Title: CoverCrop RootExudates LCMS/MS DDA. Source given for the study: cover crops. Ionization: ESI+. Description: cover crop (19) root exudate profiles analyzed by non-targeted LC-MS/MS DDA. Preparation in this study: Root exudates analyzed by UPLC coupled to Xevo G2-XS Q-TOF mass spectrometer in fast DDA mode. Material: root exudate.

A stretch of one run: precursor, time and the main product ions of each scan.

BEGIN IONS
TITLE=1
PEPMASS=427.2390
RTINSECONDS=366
410.2716 9
409.1592 11
395.3449 11
266.1837 16
242.2123 100
190.0786 9
149.0262 16
142.1230 63
142.1171 22
114.0913 12
END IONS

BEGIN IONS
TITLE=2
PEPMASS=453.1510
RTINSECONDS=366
337.2106 14
325.1152 14
237.0997 17
210.1504 28
172.0698 29
171.0754 25
171.0668 100
114.0942 33
113.0251 96
100.1154 18
END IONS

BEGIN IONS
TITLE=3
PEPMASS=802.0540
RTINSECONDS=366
802.0588 100
779.8450 2
753.5241 1
748.0246 1
737.3402 2
726.5726 1
663.9525 2
660.1454 2
525.2449 2
506.1129 1
END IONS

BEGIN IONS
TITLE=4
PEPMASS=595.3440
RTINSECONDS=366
585.5709 39
559.4261 40
496.2526 38
477.6911 100
410.2871 63
381.3079 39
311.1252 37
236.1512 46
114.0926 43
100.1151 53
END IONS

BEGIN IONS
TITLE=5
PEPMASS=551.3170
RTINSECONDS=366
533.3680 96
460.1345 76
454.3400 76
435.2255 84
376.2789 87
365.7683 100
329.1786 78
310.0982 80
252.1771 95
165.0720 91
END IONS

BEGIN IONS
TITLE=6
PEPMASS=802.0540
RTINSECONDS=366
802.0571 100
788.5222 2
720.9429 4
617.6785 2
523.2551 2
504.7158 2
435.2341 2
385.1696 2
385.1353 2
173.1070 4
END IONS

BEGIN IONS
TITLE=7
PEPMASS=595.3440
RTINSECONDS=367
578.3109 77
551.4181 86
514.3481 68
514.2022 72
498.2414 70
356.2658 71
340.2565 100
340.1430 77
251.1706 74
205.0574 70
END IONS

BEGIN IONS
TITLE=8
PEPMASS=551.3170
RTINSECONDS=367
533.2399 67
512.6677 79
507.2702 100
491.2065 83
468.2255 81
460.7195 65
419.2761 86
393.2443 67
268.2120 76
212.1382 67
END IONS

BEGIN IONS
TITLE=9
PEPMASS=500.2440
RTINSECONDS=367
500.2469 100
482.3002 40
416.9701 33
379.7338 27
330.1518 25
276.1359 32
186.0868 38
165.0998 25
133.0990 29
114.0934 32
END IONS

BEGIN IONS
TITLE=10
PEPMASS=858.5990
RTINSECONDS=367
858.5966 100
837.7845 3
799.6699 2
798.6706 2
713.3339 2
698.0950 2
680.8683 3
593.1440 2
583.7324 5
172.1002 2
END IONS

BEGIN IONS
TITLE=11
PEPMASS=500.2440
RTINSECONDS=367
496.2282 98
401.1324 87
396.2244 90
354.1684 69
283.2119 93
265.0989 70
228.0954 74
221.1353 90
114.0998 100
114.0929 84
END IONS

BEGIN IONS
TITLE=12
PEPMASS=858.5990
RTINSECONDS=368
858.5951 100
828.5583 2
801.9978 2
801.3503 2
787.0931 1
696.3205 2
670.7501 1
664.1497 2
527.2390 1
410.0910 1
END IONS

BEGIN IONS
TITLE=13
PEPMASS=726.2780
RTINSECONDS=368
709.2814 12
708.2814 7
622.2585 6
621.2438 10
577.2225 4
482.2143 4
465.1803 4
447.1819 7
316.1223 20
315.1139 100
END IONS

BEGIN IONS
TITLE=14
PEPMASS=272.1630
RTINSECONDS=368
257.1837 8
244.2062 12
242.1518 26
231.1653 9
231.1548 12
230.1537 100
227.1952 7
215.1510 7
214.1229 7
171.1145 11
END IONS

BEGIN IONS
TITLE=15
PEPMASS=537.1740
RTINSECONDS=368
520.2905 49
479.1576 56
450.9755 40
438.2020 30
384.3223 46
323.1548 45
288.1558 28
265.1042 100
254.1786 28
99.0506 32
END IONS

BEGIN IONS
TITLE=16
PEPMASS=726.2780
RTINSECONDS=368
708.2858 5
703.4799 5
577.2462 6
521.2236 4
447.1643 9
316.1195 17
315.1345 5
315.1130 100
295.2347 5
194.1273 8
END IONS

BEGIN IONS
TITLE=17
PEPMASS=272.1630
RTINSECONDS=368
243.1640 8
242.1566 13
231.1599 25
230.1555 100
229.1460 6
215.1293 10
214.1319 8
214.1232 12
171.0741 6
158.0934 6
END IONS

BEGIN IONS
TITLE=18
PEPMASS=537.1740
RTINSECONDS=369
520.3094 21
518.2955 17
433.2755 20
433.1672 15
329.2224 14
268.2200 18
265.1075 100
157.0743 16
149.0234 15
114.0920 24
END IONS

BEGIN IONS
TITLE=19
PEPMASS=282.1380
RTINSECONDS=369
222.0902 16
201.1409 100
145.1088 14
144.9740 14
144.1058 21
144.0981 15
134.0981 35
119.0632 60
116.1104 13
100.1174 20
END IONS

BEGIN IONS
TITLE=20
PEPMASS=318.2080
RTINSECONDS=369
301.1804 12
237.1694 12
236.1624 41
219.1603 12
218.1619 25
218.1475 10
191.1654 13
190.1606 100
134.0994 15
114.0552 25
END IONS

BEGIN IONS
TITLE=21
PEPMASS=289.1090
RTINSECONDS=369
219.1834 48
219.1522 60
173.0678 100
161.1044 45
137.0637 72
136.0741 51
131.0482 69
107.0897 56
95.0584 63
81.0644 46
END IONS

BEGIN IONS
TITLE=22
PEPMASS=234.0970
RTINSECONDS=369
191.1672 12
163.1168 13
159.1142 15
156.0832 100
156.0745 22
141.0605 13
129.0705 61
128.0629 22
127.0578 18
67.0586 18
END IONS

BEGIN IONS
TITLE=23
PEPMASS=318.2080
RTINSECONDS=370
236.1650 37
219.1616 11
197.1353 11
190.1613 100
148.1193 11
148.1133 11
142.0523 12
134.1019 13
133.0694 16
114.0544 23
END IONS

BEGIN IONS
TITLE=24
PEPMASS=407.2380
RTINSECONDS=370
407.2375 100
390.2281 5
390.1914 8
389.2379 26
389.2252 23
324.7653 6
214.1454 6
196.0235 6
114.0961 8
114.0884 12
END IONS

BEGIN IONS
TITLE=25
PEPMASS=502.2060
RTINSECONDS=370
494.2619 19
443.2599 18
293.1492 45
264.1362 100
221.1292 27
221.0897 36
210.0942 17
193.0611 49
192.0769 29
175.0481 19
END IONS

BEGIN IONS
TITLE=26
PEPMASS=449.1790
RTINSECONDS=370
439.3714 45
333.2653 46
276.1414 39
268.7209 39
266.2455 46
210.1473 100
210.0820 38
196.1686 53
157.1022 39
114.0920 94
END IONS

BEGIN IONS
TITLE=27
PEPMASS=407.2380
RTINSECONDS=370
407.2397 100
390.2288 10
389.2311 20
389.2098 7
220.1854 8
212.1695 6
210.1457 8
209.1637 9
114.0904 20
100.1135 12
END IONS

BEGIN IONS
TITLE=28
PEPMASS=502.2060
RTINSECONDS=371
293.1479 94
264.1393 100
264.1289 43
247.1053 41
239.1102 35
221.1313 97
221.0927 43
193.0631 47
193.0560 50
192.0762 41
END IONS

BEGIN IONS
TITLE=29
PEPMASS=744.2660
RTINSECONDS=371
744.2736 100
727.2986 1
727.2679 1
688.9555 1
657.2584 1
657.2356 1
639.2413 2
611.2421 1
392.2017 1
250.1172 1
END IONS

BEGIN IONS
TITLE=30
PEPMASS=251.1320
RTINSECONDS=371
237.1536 93
236.1426 64
178.0765 76
149.0993 76
147.1179 81
133.1070 92
121.1037 88
119.0842 86
107.0901 100
91.0536 59
END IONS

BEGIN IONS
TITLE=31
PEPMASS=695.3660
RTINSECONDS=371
558.6430 100
545.1005 81
END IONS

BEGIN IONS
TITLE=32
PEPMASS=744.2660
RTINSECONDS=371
744.2746 100
726.2672 1
657.2297 1
629.2399 1
611.2318 1
471.2119 1
END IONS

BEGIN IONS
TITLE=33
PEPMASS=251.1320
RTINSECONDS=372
222.1276 45
196.1189 43
178.0792 57
160.1136 37
147.1214 100
145.1069 70
135.0822 47
133.1066 37
105.0773 40
105.0693 66
END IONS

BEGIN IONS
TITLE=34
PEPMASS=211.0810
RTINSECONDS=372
196.0835 39
181.0635 98
178.0784 100
168.0920 46
165.0725 39
155.0841 58
153.0696 50
152.0607 42
141.0754 39
141.0669 51
END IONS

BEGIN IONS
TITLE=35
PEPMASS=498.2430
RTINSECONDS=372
453.3383 47
452.2650 52
438.2528 26
407.3241 26
399.2068 32
399.1894 19
354.2659 50
336.2545 100
308.2614 61
237.1869 38
END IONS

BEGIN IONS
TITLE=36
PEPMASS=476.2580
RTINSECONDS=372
452.3495 14
443.2189 20
371.2697 31
370.2597 100
349.2050 12
324.2509 83
276.7267 12
265.1143 14
118.0855 11
109.1045 13
END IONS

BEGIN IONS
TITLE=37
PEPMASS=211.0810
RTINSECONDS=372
196.0890 77
193.1057 40
181.0657 100
178.0812 62
178.0735 29
165.0705 29
155.0861 86
153.0704 50
141.0699 34
115.0570 35
END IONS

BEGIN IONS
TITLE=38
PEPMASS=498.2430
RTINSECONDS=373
453.3354 51
452.2678 29
407.3232 31
399.1893 31
354.2632 82
336.2642 40
336.2524 95
308.2604 50
237.1986 25
237.1846 100
END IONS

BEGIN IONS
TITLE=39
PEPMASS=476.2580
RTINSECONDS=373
476.2534 42
459.2749 19
458.2911 19
370.2591 80
325.2541 19
324.2566 100
306.2607 18
275.0977 19
233.1347 21
118.0850 33
END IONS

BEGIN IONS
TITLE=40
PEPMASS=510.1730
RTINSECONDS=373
301.1268 5
301.1161 14
272.1115 6
272.0978 10
261.0844 26
240.2060 3
233.0700 4
232.0695 100
217.0927 4
188.0815 7
END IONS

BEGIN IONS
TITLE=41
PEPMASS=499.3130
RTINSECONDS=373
453.3309 43
407.3146 16
354.2660 22
354.2534 15
337.2576 15
336.2570 100
308.2565 21
237.1874 40
118.0834 26
72.0828 19
END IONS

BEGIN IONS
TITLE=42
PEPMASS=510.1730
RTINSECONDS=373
301.1161 17
272.1118 8
272.0982 12
262.0897 3
261.0847 38
233.0853 3
233.0703 8
232.0692 100
217.0941 5
188.0812 8
END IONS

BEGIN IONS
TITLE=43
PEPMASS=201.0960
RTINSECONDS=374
143.0883 19
143.0536 16
141.0690 20
131.0853 25
130.0840 18
129.0725 24
119.0925 18
115.0517 21
91.0545 100
77.0386 22
END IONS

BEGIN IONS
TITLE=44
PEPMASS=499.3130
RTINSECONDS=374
454.3369 32
382.2589 24
354.2749 50
354.2580 45
336.2693 27
336.2498 100
308.2636 30
237.1936 40
237.1831 67
118.0871 61
END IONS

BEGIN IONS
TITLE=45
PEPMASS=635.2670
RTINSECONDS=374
635.2670 15
613.2223 5
582.3384 6
462.2794 4
377.1364 9
330.1416 8
329.1368 100
265.1101 7
223.0970 4
203.0347 5
END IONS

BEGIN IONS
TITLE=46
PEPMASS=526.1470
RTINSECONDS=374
509.2355 43
504.2407 40
497.2647 51
382.1890 52
338.1592 35
335.2208 40
305.1004 100
295.0526 35
248.0374 64
113.0295 48
END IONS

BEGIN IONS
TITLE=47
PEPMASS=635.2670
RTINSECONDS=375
569.2752 40
513.2305 22
400.2100 26
376.1541 40
375.1951 23
329.1469 73
329.1321 100
311.1420 34
222.1514 28
133.0855 22
END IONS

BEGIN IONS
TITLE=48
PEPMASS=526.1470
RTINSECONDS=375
456.4096 67
411.0438 53
384.7039 53
305.0978 100
277.0690 62
248.0504 47
227.1807 66
193.0555 66
149.0215 47
132.1010 53
END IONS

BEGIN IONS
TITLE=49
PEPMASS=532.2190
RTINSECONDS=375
532.2175 16
510.1735 16
265.1180 100
265.1054 19
250.1175 79
245.1851 18
207.1134 15
207.0739 32
192.0789 17
112.0795 15
END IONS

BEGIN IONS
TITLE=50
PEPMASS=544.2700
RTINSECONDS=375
529.2462 64
490.3894 100
469.2640 75
440.2192 49
389.1612 52
359.7842 67
344.1524 81
336.3170 64
314.1995 57
136.0759 47
END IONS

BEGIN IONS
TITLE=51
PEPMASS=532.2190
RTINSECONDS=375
532.2193 39
283.1686 32
265.1187 100
250.1173 87
207.1151 22
207.0772 78
192.0853 24
192.0724 24
149.0670 24
114.0917 29
END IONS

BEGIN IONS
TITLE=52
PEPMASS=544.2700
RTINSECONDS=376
471.2388 74
276.1965 60
255.1851 63
244.1384 100
220.1391 59
216.1022 59
183.1330 72
139.1187 68
115.0993 60
89.0595 71
END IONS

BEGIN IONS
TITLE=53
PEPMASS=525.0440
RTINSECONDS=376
389.8176 38
342.2449 44
294.1890 57
270.1874 67
228.1586 70
223.1445 42
210.1480 52
168.1002 42
146.0744 48
114.0890 100
END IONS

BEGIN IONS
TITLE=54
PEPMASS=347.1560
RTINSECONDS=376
329.1324 81
285.1644 70
279.0717 76
201.1315 78
192.1258 72
178.1309 78
174.0822 72
163.8963 100
150.0620 66
119.0883 76
END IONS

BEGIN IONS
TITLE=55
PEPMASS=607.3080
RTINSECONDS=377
590.3000 100
589.3437 78
589.2853 58
556.7941 59
450.7318 73
388.2843 63
372.3058 74
369.1934 66
309.7333 56
281.1207 62
END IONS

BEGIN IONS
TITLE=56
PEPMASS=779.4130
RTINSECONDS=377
560.2687 59
560.2549 100
515.2337 89
498.1835 58
461.1265 41
450.0505 45
367.2143 76
320.1687 60
269.0843 59
145.0833 69
END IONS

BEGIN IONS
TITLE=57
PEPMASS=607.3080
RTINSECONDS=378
590.3513 41
563.2511 48
539.4367 35
467.0256 44
394.7968 33
369.1999 100
369.1853 43
350.1413 43
291.1710 34
272.2074 37
END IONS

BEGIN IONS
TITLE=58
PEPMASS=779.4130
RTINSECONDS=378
762.4634 19
758.4705 17
736.4470 20
726.2394 16
681.2773 20
560.2513 31
559.7612 22
545.1981 18
515.2253 34
269.0924 100
END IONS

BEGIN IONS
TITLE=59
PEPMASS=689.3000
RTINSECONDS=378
689.2997 100
673.4109 8
639.3490 15
598.3450 5
568.2820 6
545.9182 11
493.2338 10
453.1286 10
444.2897 5
133.0856 6
END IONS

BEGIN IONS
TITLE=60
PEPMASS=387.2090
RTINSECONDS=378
387.2146 100
347.1904 39
347.1474 34
341.2414 37
250.1499 42
178.1213 31
163.0809 38
149.1022 33
125.0943 33
114.0922 92
END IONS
